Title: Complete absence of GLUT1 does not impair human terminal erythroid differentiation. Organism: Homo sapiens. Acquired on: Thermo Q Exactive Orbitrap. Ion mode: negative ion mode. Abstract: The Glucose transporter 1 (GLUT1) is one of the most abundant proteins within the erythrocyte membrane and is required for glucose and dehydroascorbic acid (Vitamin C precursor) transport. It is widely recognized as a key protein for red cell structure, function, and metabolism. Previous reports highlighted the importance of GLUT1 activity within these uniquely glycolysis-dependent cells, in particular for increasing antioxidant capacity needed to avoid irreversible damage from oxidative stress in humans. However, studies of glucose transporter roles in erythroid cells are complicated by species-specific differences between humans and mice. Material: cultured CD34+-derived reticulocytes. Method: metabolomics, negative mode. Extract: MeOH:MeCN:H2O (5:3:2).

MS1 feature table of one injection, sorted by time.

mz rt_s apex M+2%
320.9131 55 1.9e3 -
178.9330 56 1.2e4 -
220.8867 56 1.1e4 -
328.8671 56 6.8e3 -
354.9038 56 5.6e3 -
262.9549 56 3.9e3 -
366.8438 56 3.7e3 -
432.8154 56 3.4e3 -
362.8911 56 3.0e3 -
222.8848 56 2.4e3 -
346.9165 56 1.7e3 -
130.0496 56 1.3e3 -
204.9699 56 1.3e4 -
370.8779 56 4.7e3 -
229.0574 56 4.7e3 -
350.8701 56 4.6e3 -
394.8960 56 3.6e3 -
384.8101 56 2.8e3 -
72.9915 56 2.0e3 -
684.1728 56 1.4e3 -
220.9440 57 1.0e4 -
82.0395 57 2.5e3 -
368.9192 57 2.4e3 -
448.8470 57 2.2e3 -
554.7534 57 2.0e3 -
294.9042 57 1.9e3 -
156.9241 57 1.7e3 -
286.9163 57 7.0e3 -
310.8777 57 6.0e3 -
152.9380 57 4.2e3 -
198.8965 57 3.7e3 -
262.9290 57 3.3e3 -
368.8360 57 3.1e3 -
264.8690 57 2.9e3 -
244.9630 57 2.4e3 -
472.8090 57 2.3e3 -
527.9701 57 2.3e3 -
144.9738 57 2.2e3 -
99.0436 57 2.2e3 -
382.9558 57 2.0e3 -
